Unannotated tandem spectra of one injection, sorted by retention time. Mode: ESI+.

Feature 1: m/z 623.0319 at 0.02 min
287.948  4; 289.943  7; 290.928  5; 291.940  4; 329.963  5; 331.953  12; 351.963  10; 353.956  4; 373.963  4; 393.971  23; 411.983  4; 413.977  14; 415.969  13; 455.988  20; 457.979  6; 475.995  22; 477.989  37; 478.982  4; 540.008  98; 541.014  15; 558.019  32; 623.034  100

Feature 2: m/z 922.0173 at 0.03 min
301.022  6; 452.849  5; 622.876  5; 643.956  6; 789.992  6; 922.011  100

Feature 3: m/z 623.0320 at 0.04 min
269.937  5; 289.944  7; 290.928  5; 291.931  4; 311.953  4; 329.959  4; 331.953  11; 333.950  4; 351.959  9; 353.954  5; 393.971  22; 413.976  16; 415.973  14; 455.990  18; 457.974  6; 475.993  22; 477.989  39; 478.987  6; 540.004  100; 541.011  10; 558.017  33; 623.031  97

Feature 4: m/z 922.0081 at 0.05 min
300.117  5; 644.018  5; 922.004  100

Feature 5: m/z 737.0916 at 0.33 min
114.068  6; 116.072  15; 540.018  5; 621.931  8; 622.030  100; 623.030  21

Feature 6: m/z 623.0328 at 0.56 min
289.944  9; 291.941  4; 329.960  5; 331.951  13; 351.960  10; 353.954  6; 354.937  5; 373.966  4; 393.971  24; 413.977  14; 415.972  16; 416.959  4; 455.989  23; 457.984  6; 475.993  25; 477.991  37; 478.981  5; 540.005  100; 541.007  11; 558.020  32; 559.017  5; 623.033  100

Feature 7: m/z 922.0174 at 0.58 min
249.084  5; 556.941  5; 644.009  7; 677.979  6; 679.004  5; 730.124  6; 922.018  100

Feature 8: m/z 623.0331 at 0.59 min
269.934  5; 287.946  5; 289.944  7; 290.929  4; 309.952  4; 329.957  5; 331.956  14; 351.959  10; 353.955  5; 373.969  6; 393.970  26; 413.976  17; 415.971  14; 455.986  21; 457.984  7; 475.993  25; 477.990  40; 478.989  6; 540.006  100; 541.009  11; 558.018  36; 623.032  99

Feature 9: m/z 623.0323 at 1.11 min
274.934  4; 287.947  7; 289.949  5; 331.956  12; 351.961  10; 353.956  5; 373.967  5; 393.972  19; 413.978  15; 415.976  13; 455.988  16; 457.979  6; 475.993  23; 477.989  38; 478.987  5; 540.006  100; 541.009  11; 558.018  37; 559.017  5; 623.032  94

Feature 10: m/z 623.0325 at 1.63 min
269.941  5; 287.948  7; 289.941  6; 290.927  6; 329.961  7; 331.950  11; 351.958  10; 352.944  5; 353.951  5; 373.970  5; 393.971  30; 413.974  18; 415.970  14; 455.985  24; 457.981  7; 475.992  26; 477.988  42; 478.990  8; 540.004  100; 541.004  14; 558.017  35; 623.031  88

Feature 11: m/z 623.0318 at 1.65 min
269.935  5; 289.946  7; 291.941  4; 329.958  6; 331.954  12; 351.960  9; 353.954  5; 393.967  21; 395.970  5; 413.977  17; 415.974  15; 455.988  20; 457.984  7; 475.995  23; 477.989  41; 478.988  7; 540.005  100; 541.004  12; 558.014  34; 623.032  98

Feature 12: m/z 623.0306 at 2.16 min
269.937  5; 287.950  5; 289.942  7; 290.931  5; 309.955  5; 331.953  13; 333.948  5; 351.962  13; 373.969  5; 393.971  23; 395.964  5; 413.978  15; 415.974  14; 455.984  19; 457.983  7; 475.991  24; 477.989  38; 478.986  5; 540.005  100; 541.005  12; 558.016  35; 623.030  85

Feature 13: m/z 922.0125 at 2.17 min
921.882  9; 922.019  100

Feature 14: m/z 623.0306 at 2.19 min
269.938  5; 289.945  6; 290.928  5; 291.940  6; 329.956  5; 331.952  14; 351.956  8; 353.959  6; 393.970  22; 395.967  6; 411.979  5; 413.974  13; 415.974  16; 455.987  21; 457.981  7; 475.994  26; 477.990  41; 478.990  5; 540.005  100; 541.007  14; 558.016  30; 623.033  89

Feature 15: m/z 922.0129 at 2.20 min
198.910  5; 374.829  5; 511.241  6; 677.984  6; 789.994  6; 922.010  100

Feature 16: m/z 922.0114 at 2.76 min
301.067  11; 302.049  4; 302.083  6; 392.167  4; 677.942  4; 751.904  4; 789.990  5; 791.000  8; 922.020  100

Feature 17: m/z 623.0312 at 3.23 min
269.937  4; 287.950  6; 289.944  6; 290.925  5; 329.963  5; 331.950  11; 349.961  4; 351.961  9; 353.955  5; 393.972  26; 395.970  5; 413.978  13; 415.973  12; 455.990  19; 457.979  6; 475.990  23; 477.987  36; 478.986  5; 540.006  100; 541.008  12; 558.017  31; 623.031  86

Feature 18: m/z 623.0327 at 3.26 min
125.992  6; 289.940  7; 291.936  4; 329.958  4; 331.953  14; 351.958  10; 373.965  5; 393.972  25; 395.969  6; 413.978  16; 415.970  17; 455.990  19; 457.976  6; 475.994  26; 477.988  40; 540.006  100; 541.011  13; 558.018  33; 623.033  94

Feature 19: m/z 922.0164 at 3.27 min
225.150  6; 301.129  8; 522.239  5; 622.026  8; 922.017  100

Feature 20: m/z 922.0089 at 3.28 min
225.084  5; 301.137  7; 922.016  100

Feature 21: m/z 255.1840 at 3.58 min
105.075  22; 151.127  29; 164.131  9; 183.087  5; 253.171  10; 255.184  100

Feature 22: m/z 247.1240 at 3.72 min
118.063  4; 119.002  4; 142.063  4; 144.092  4; 154.068  8; 155.070  4; 171.108  4; 185.043  4; 202.075  4; 203.072  4; 206.097  8; 221.117  4; 230.098  11; 231.097  5; 232.106  4; 245.107  4; 247.125  100

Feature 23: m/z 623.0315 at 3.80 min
125.993  4; 269.938  5; 287.948  4; 289.943  9; 290.929  5; 291.940  4; 329.958  5; 331.954  14; 351.959  10; 393.971  18; 395.966  5; 413.978  16; 415.974  14; 455.985  20; 457.989  7; 475.993  20; 477.990  36; 478.995  7; 540.007  100; 541.009  11; 558.016  29; 623.032  83

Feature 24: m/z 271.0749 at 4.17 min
167.065  6; 169.039  4; 169.077  8; 183.055  6; 185.073  25; 186.068  5; 195.054  38; 196.058  8; 197.064  5; 199.123  4; 225.071  5; 243.076  100; 244.086  11; 253.067  4; 269.207  13

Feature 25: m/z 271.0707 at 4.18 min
107.084  4; 132.928  5; 143.072  4; 167.056  11; 169.081  7; 181.071  7; 185.073  28; 195.057  56; 199.126  7; 213.066  7; 225.063  14; 229.066  7; 243.074  100; 243.119  4; 244.083  7; 265.106  6; 269.198  10; 271.071  6

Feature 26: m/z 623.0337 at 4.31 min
204.973  5; 287.946  6; 289.943  8; 290.931  5; 329.962  5; 331.950  10; 333.951  5; 351.960  10; 373.962  5; 393.969  23; 413.979  17; 415.970  16; 455.986  23; 457.986  6; 475.995  21; 477.991  44; 478.988  6; 540.005  100; 541.004  13; 558.017  38; 559.021  6; 623.033  97

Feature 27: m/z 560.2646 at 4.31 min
164.050  1; 231.007  1; 279.102  1; 294.237  1; 314.124  1; 319.241  1; 337.244  2; 355.260  1; 357.979  1; 455.168  1; 487.210  1; 522.154  1; 524.255  2; 537.236  1; 542.273  1; 554.183  2; 554.245  2; 555.250  2; 557.250  2; 558.121  1; 558.244  4; 560.262  100

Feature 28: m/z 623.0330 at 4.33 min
269.940  5; 289.945  10; 290.930  6; 291.940  6; 331.954  11; 351.960  10; 353.955  6; 391.977  6; 393.968  24; 395.969  6; 413.980  15; 415.971  13; 455.985  17; 457.984  8; 475.993  24; 477.990  40; 478.987  6; 539.900  6; 540.007  100; 541.007  12; 558.016  35; 623.032  88

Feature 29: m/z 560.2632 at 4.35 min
114.064  2; 237.064  2; 283.176  2; 311.163  2; 317.206  2; 337.097  2; 337.246  2; 501.116  2; 506.176  2; 525.254  2; 554.242  3; 558.241  3; 560.266  100

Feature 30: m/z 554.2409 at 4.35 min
148.003  12; 191.082  6; 243.102  5; 256.203  5; 261.099  5; 266.943  5; 294.091  5; 312.028  5; 316.108  5; 337.241  6; 413.269  12; 484.246  12; 485.249  6; 500.111  7; 500.213  8; 502.255  11; 504.277  6; 518.216  7; 521.262  5; 536.222  23; 537.227  15; 554.244  100

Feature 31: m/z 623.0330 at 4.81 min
125.992  5; 247.933  4; 287.948  6; 289.942  9; 290.932  6; 311.949  5; 331.955  14; 351.963  10; 353.958  7; 393.971  27; 395.968  4; 413.974  17; 415.973  18; 455.990  21; 457.991  6; 475.993  21; 477.990  44; 478.995  6; 540.006  100; 541.012  12; 558.020  34; 623.034  94

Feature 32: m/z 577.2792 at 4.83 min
142.936  10; 160.957  3; 163.016  2; 218.054  3; 276.219  3; 457.324  4; 461.300  4; 526.283  2; 538.210  2; 541.250  2; 577.282  100

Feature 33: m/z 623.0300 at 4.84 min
245.939  5; 287.947  6; 289.945  11; 290.925  5; 291.937  5; 331.956  17; 333.952  6; 349.970  5; 351.962  11; 393.970  24; 413.975  16; 415.974  15; 455.986  23; 457.981  7; 475.992  30; 477.990  42; 478.979  7; 540.006  100; 541.010  12; 558.020  34; 602.031  5; 623.035  97

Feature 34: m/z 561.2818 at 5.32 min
142.939  28; 149.085  2; 160.950  3; 175.090  2; 222.010  2; 293.211  3; 365.319  2; 371.064  2; 543.268  3; 561.283  100

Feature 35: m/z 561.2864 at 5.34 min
142.942  40; 162.948  5; 201.096  6; 243.103  6; 274.093  6; 386.249  6; 386.978  6; 527.297  6; 561.284  100

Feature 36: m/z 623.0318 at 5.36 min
125.993  7; 287.948  7; 289.941  6; 290.929  6; 291.935  7; 329.961  6; 331.954  18; 351.955  11; 353.960  7; 393.972  33; 413.975  16; 415.972  21; 437.191  16; 455.988  21; 457.981  7; 475.992  29; 477.989  37; 478.985  7; 540.006  100; 541.006  12; 558.017  36; 623.033  93

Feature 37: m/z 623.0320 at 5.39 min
269.933  5; 289.945  5; 329.963  6; 331.958  13; 333.945  6; 351.951  7; 353.950  6; 391.977  6; 393.971  21; 413.974  12; 415.969  14; 437.192  14; 455.989  24; 457.981  7; 475.993  25; 477.990  37; 478.983  6; 540.007  100; 541.009  13; 558.015  32; 559.025  5; 623.033  95

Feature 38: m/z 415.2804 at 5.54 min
95.081  5; 121.102  9; 135.119  7; 136.072  7; 147.094  5; 151.112  5; 161.133  9; 163.145  12; 195.139  6; 203.143  5; 207.119  9; 221.135  9; 221.156  11; 243.130  7; 275.205  10; 291.155  5; 357.280  9; 413.218  5; 415.276  100

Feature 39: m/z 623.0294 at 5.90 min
269.938  6; 287.944  7; 289.942  10; 291.940  6; 329.957  5; 331.954  13; 333.949  7; 351.960  11; 353.951  6; 373.964  7; 393.968  23; 411.977  5; 413.975  19; 415.973  15; 455.979  22; 457.983  6; 475.992  27; 477.990  43; 540.002  99; 541.009  13; 558.017  40; 623.033  100

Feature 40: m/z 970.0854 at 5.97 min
221.091  6; 249.191  5; 301.226  5; 349.064  100; 350.039  16; 424.817  5; 494.218  5; 507.093  5; 644.012  27; 645.031  7; 809.068  5

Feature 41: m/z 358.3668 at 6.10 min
102.096  3; 106.087  10; 132.088  3; 135.107  2; 246.122  2; 246.830  2; 340.353  16; 341.359  8; 356.231  2; 358.363  100

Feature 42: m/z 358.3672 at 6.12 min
102.098  8; 106.089  11; 151.089  5; 153.004  4; 189.114  4; 203.106  4; 224.170  4; 340.304  5; 340.348  17; 341.357  6; 347.236  4; 358.363  100

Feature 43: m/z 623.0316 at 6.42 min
287.946  5; 289.947  5; 290.927  5; 329.962  5; 331.952  15; 351.956  10; 353.958  10; 373.965  6; 393.970  25; 395.971  5; 413.977  14; 415.971  17; 455.989  23; 457.982  8; 475.994  21; 477.988  44; 478.992  6; 540.007  100; 541.013  13; 558.016  34; 559.020  4; 623.032  93

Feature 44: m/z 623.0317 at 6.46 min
269.929  5; 287.939  5; 289.946  7; 291.938  10; 329.957  5; 331.947  15; 351.959  11; 353.953  6; 391.974  4; 393.968  20; 395.964  6; 413.977  17; 414.962  5; 415.972  15; 455.975  16; 457.986  7; 475.991  18; 477.989  35; 540.007  100; 541.014  17; 558.022  31; 623.031  84

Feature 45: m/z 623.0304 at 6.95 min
125.991  5; 245.936  7; 269.934  6; 287.946  5; 289.937  7; 311.943  6; 331.954  14; 333.946  6; 351.966  12; 352.942  7; 353.955  6; 393.971  29; 413.980  15; 415.970  15; 455.987  19; 457.985  6; 475.996  22; 477.987  34; 540.006  100; 541.006  12; 558.015  32; 623.030  76

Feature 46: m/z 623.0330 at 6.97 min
125.991  6; 269.943  6; 287.946  6; 289.942  9; 290.926  6; 309.946  7; 329.957  6; 331.953  14; 351.957  9; 353.947  6; 393.968  27; 395.971  8; 413.974  19; 415.973  16; 455.987  22; 457.984  7; 475.992  21; 477.988  41; 540.007  100; 540.994  11; 558.012  36; 623.033  98

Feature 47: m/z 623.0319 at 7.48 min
204.978  8; 269.944  5; 287.952  7; 289.943  7; 290.919  6; 292.915  6; 329.964  6; 331.950  12; 349.949  5; 351.961  14; 373.973  5; 393.970  23; 413.978  22; 415.970  15; 455.989  18; 475.977  15; 477.988  50; 540.007  81; 541.009  14; 558.016  40; 559.026  6; 623.031  100

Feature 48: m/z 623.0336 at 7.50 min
287.948  5; 289.944  6; 290.929  8; 331.947  9; 351.958  8; 353.953  7; 393.970  28; 395.968  6; 411.992  5; 413.975  16; 414.970  7; 415.960  11; 455.984  16; 457.974  10; 475.991  17; 477.983  31; 478.988  7; 539.883  5; 540.004  100; 541.018  10; 558.011  27; 623.032  91

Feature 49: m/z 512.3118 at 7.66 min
140.070  4; 211.130  4; 228.228  10; 256.220  5; 256.263  43; 257.259  12; 274.277  9; 275.277  4; 283.260  35; 284.256  8; 284.283  7; 311.297  6; 312.330  4; 512.314  100

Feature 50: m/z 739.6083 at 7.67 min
184.075  100; 185.076  5; 381.295  52; 382.299  14

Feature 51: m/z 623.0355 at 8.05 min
248.982  7; 287.955  11; 289.942  16; 292.931  7; 329.959  11; 331.952  12; 353.951  8; 393.972  37; 395.962  11; 413.953  11; 413.990  11; 415.978  19; 455.949  9; 455.989  22; 457.980  9; 475.996  29; 477.993  59; 494.006  10; 540.002  100; 541.009  17; 558.015  46; 623.035  97

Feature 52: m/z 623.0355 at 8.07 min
204.974  7; 216.923  6; 274.934  6; 289.933  8; 290.922  9; 311.935  6; 331.947  14; 333.949  8; 351.957  8; 373.966  8; 393.966  23; 413.942  7; 413.981  13; 415.962  11; 455.980  26; 475.993  21; 477.993  52; 478.987  8; 540.007  100; 540.995  10; 558.015  41; 623.034  97

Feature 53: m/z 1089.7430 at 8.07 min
167.040  12; 197.047  16; 215.052  11; 224.239  19; 236.239  100; 237.237  24; 252.276  11; 254.243  20; 264.278  13; 274.059  21; 274.090  72; 292.105  41; 355.257  15; 588.564  24; 598.547  14; 600.577  63; 601.569  43; 616.568  15; 618.580  95; 619.586  45; 620.588  11; 780.649  16

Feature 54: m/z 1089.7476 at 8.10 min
167.036  11; 184.069  13; 197.043  14; 224.231  9; 236.236  100; 237.242  9; 264.271  28; 274.092  43; 275.097  21; 292.102  40; 293.104  9; 588.564  24; 599.557  11; 600.565  41; 601.519  11; 601.582  29; 602.586  24; 618.580  100; 619.590  43; 620.595  10; 780.612  15; 781.659  12

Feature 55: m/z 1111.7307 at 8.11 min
123.121  7; 216.913  7; 226.953  11; 260.285  6; 274.099  11; 275.234  6; 355.258  6; 430.911  12; 457.173  6; 465.213  6; 476.145  12; 575.181  8; 624.591  8; 641.620  6; 642.569  10; 818.612  11; 819.620  9; 820.514  7; 820.622  100; 821.635  49; 822.599  9; 822.647  10

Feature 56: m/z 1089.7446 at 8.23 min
224.240  12; 226.945  9; 236.240  73; 237.214  7; 237.242  28; 254.248  17; 256.083  8; 264.273  10; 274.093  56; 275.099  10; 292.106  29; 588.573  24; 600.567  59; 601.573  26; 602.583  11; 603.579  8; 618.581  100; 619.586  36; 620.560  8; 620.590  8; 780.625  11; 781.635  10

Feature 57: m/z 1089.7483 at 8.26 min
167.041  7; 197.042  7; 200.952  8; 224.237  14; 226.951  12; 236.237  100; 237.239  20; 254.251  12; 264.265  22; 274.091  69; 292.101  48; 588.576  23; 600.570  72; 601.580  30; 602.591  10; 603.588  9; 618.479  11; 618.579  91; 619.592  52; 620.579  9; 780.627  11; 781.630  10

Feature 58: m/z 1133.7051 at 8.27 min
193.158  4; 200.950  7; 226.080  11; 226.870  5; 226.952  25; 236.239  15; 237.240  6; 264.253  5; 294.940  5; 335.119  5; 336.067  100; 337.075  11; 437.189  4; 454.828  5; 618.580  8; 781.612  5; 820.594  7; 821.643  5; 844.624  8; 845.594  6; 845.659  6; 1115.695  6

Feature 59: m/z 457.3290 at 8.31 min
158.985  3; 175.075  3; 457.322  100

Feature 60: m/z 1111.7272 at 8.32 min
200.949  6; 226.954  15; 336.933  5; 476.141  7; 624.585  4; 625.600  4; 644.594  5; 654.608  5; 820.459  4; 820.515  10; 820.624  100; 821.630  55; 822.635  18; 1109.709  5; 1111.733  55

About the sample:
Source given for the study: animalia
Acquired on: maXis
Preparation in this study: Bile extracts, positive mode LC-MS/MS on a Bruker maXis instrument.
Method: positive mode LC-MS/MS, maXis
Material: bile
Dataset: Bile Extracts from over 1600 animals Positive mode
